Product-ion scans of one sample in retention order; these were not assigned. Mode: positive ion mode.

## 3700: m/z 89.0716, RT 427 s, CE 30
strong (>30%): 72.0452
medium (5-30%): 89.0716

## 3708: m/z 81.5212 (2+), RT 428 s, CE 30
strong (>30%): 63.0072 65.9944
medium (5-30%): 53.0394 56.9656 64.0150 71.0296 79.0550
weak (<5%): 55.8143 58.0555 66.7977 67.5108 72.1280 74.1399 88.3849 98.8712 101.8843 131.2239 152.5348

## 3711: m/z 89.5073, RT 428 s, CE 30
strong (>30%): 72.0451
weak (<5%): 72.0815 73.0485

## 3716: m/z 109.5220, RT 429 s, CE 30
strong (>30%): 87.0047
medium (5-30%): 72.9379 74.9984 77.9995
weak (<5%): 65.9931 71.9410 86.0073 96.0097

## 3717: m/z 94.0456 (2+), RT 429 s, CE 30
strong (>30%): 71.0299
medium (5-30%): 59.5220 62.0247 71.5305 80.0351 82.0145 100.0249
weak (<5%): 50.5167 58.9987 72.0286 82.5378

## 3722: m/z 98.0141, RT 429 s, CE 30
strong (>30%): 56.9657 74.9983 87.0047
medium (5-30%): 71.9410 72.9377 77.9994
weak (<5%): 56.9431 57.0456 65.9931 81.0705 84.0035 86.0067

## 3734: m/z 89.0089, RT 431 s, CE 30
strong (>30%): 72.0452

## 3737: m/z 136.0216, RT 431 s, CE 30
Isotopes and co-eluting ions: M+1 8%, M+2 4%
strong (>30%): 136.0217
weak (<5%): 109.0111

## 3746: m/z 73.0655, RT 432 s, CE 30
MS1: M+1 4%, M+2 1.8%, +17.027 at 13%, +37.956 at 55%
strong (>30%): 73.0655
medium (5-30%): 53.0031

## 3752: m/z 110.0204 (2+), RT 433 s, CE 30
strong (>30%): 87.0047 113.9641
medium (5-30%): 72.9379 74.9983 77.5010 77.9995 86.5063 87.5061 112.9672 131.9744
weak (<5%): 71.9410 96.0099 98.5127

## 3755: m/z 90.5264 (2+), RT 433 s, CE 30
strong (>30%): 56.9657
medium (5-30%): 58.5055 67.5108 72.0816 73.0485 79.0186
weak (<5%): 53.7806 65.0395 72.0452 76.5162 79.9674 88.0238 121.9411 136.7637 147.9391 154.6587 165.0622 178.4423 180.3117

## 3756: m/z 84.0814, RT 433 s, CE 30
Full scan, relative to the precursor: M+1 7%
strong (>30%): 56.2774 57.1544 58.3957 61.4298 71.9528 81.1833

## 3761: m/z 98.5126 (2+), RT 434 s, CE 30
strong (>30%): 56.9657 81.0706 87.0047 113.9641
medium (5-30%): 71.9410 72.9379 74.9983 77.9995 79.0551 86.5065 112.9672 131.9744
weak (<5%): 55.0551 56.9431 57.0344 65.9930 71.0500 75.6880 84.0036 87.9849 91.1871 98.5130 108.9588 109.1811 118.1930 119.5349 122.5483 165.0665 165.1170

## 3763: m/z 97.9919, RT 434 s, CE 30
strong (>30%): 56.9657 87.0048
medium (5-30%): 71.9410 72.9379 74.9985 77.9995
weak (<5%): 65.9930 80.0847 84.9492 87.0433 90.9489

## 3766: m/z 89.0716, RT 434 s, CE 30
strong (>30%): 72.0452
medium (5-30%): 89.0716

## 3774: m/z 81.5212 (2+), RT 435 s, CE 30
strong (>30%): 63.0074 65.9944 79.0549
medium (5-30%): 56.9656 64.0152 71.0299 147.6417
weak (<5%): 51.4696 53.0394 53.8050 55.1878 58.4635 58.5051 69.0798 69.7676 69.9093 75.8888 92.4534 115.6359 125.4443 129.4153 138.2182

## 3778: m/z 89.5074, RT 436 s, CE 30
strong (>30%): 72.0452
weak (<5%): 72.0816 73.0485

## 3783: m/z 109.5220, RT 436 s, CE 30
strong (>30%): 87.0047
medium (5-30%): 74.9984 77.9995 86.0071
weak (<5%): 65.9931 71.9411 72.9378 96.0099

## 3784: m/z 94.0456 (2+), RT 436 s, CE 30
strong (>30%): 71.0299
medium (5-30%): 59.5220 62.0247 71.5305 80.0351 82.0145
weak (<5%): 50.5166 58.9987 72.0287 80.5360 82.5379 100.0248

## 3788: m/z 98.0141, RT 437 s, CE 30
strong (>30%): 56.9657 87.0047
medium (5-30%): 71.9410 72.9378 74.9983 77.9994
weak (<5%): 56.9430 65.9932 79.0551 81.0704 84.0034

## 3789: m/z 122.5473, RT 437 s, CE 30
strong (>30%): 56.9657 70.0134 79.0186 88.0238
medium (5-30%): 61.0081
weak (<5%): 82.0145 100.0249

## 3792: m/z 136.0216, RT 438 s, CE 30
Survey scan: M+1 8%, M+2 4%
strong (>30%): 136.0217
weak (<5%): 109.0113

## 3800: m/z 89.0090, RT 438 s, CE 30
strong (>30%): 72.0452

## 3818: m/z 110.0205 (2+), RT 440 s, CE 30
strong (>30%): 87.0047 113.9641
medium (5-30%): 74.9983 77.5010 77.9995 86.5062 112.9672 131.9744
weak (<5%): 71.9410 72.9379 87.5062 96.0101 98.5124

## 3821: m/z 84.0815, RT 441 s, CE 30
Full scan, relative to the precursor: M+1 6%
strong (>30%): 55.0551 72.0284 78.5615 84.0810

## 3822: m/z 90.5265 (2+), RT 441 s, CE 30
strong (>30%): 56.9657
medium (5-30%): 58.5055 67.5107 72.0817 73.0486 79.0186
weak (<5%): 70.0134 76.5161 88.0238 119.5759 148.5626 165.0704

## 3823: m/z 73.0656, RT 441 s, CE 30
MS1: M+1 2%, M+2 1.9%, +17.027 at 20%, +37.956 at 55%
strong (>30%): 73.0655
medium (5-30%): 53.0032
weak (<5%): 53.1446 55.0552 66.3759 67.1593

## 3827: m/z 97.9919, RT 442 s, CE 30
strong (>30%): 56.9657 87.0046
medium (5-30%): 56.9432 65.9931 71.9411 72.9381 74.9985 77.9996
weak (<5%): 57.0458 84.0035

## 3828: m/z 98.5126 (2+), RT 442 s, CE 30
strong (>30%): 56.9657 81.0705 87.0047 113.9641
medium (5-30%): 55.0552 71.9412 72.9381 74.9985 77.9997 79.0549 86.5063 112.9675 131.9749 165.0752
weak (<5%): 57.0345 57.0457 58.9099 62.1485 65.9931 87.5063 98.5129 111.4223 130.9784 151.2265 159.7720

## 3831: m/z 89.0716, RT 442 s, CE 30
strong (>30%): 72.0452
medium (5-30%): 89.0716

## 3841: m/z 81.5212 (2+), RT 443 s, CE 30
strong (>30%): 56.9656 63.0073 65.9944 79.0550
medium (5-30%): 67.5106 76.5157 113.9656
weak (<5%): 53.0029 68.1972 68.5844 102.5721

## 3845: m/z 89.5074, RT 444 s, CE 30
strong (>30%): 72.0452
weak (<5%): 72.0815 73.0485

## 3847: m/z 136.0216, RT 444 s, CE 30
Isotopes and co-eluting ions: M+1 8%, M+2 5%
strong (>30%): 136.0216
weak (<5%): 109.0108

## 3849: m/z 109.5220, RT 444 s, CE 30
strong (>30%): 77.9994 87.0046
medium (5-30%): 71.9410 72.9378 74.9983 86.0072
weak (<5%): 65.9931 96.0097

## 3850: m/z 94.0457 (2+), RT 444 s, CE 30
strong (>30%): 71.0299
medium (5-30%): 59.5220 62.0246 71.5303 80.0351 82.0145
weak (<5%): 58.9987 72.0287 82.5377 100.0249

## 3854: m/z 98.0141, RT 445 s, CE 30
strong (>30%): 56.9657 87.0047
medium (5-30%): 71.9411 72.9378 74.9984 77.9995
weak (<5%): 53.9113 65.9931 66.9515 67.9294 79.0550 81.0706 84.0037 86.0073

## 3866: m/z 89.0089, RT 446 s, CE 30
strong (>30%): 72.0452

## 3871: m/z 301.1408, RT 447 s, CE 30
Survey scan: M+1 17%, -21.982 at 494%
strong (>30%): 84.9602 95.9749 165.0246 165.0732 190.8719 226.8940 243.0253 301.1396

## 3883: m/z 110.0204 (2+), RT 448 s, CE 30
strong (>30%): 87.0047 113.9641
medium (5-30%): 72.9379 74.9984 77.5011 77.9994 86.5062 87.5060 112.9672 131.9744
weak (<5%): 65.9931 71.9410 96.0098 98.5127

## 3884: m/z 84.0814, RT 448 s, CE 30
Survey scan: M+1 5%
strong (>30%): 53.0032 70.0622 71.9528 72.0288 84.0817

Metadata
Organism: Homo sapiens
Instrument: Thermo Q Exactive Orbitrap
Material: cultured cells
Treatment: normoxia (control)
Strain: 5637 bladder cancer cell line
Method: positive mode, reversed phase
Time: 24 h
This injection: chromatography: Reversed phase; Acquity UPLC HSS T3 (150 x 2.1mm,1.8um)
Dataset: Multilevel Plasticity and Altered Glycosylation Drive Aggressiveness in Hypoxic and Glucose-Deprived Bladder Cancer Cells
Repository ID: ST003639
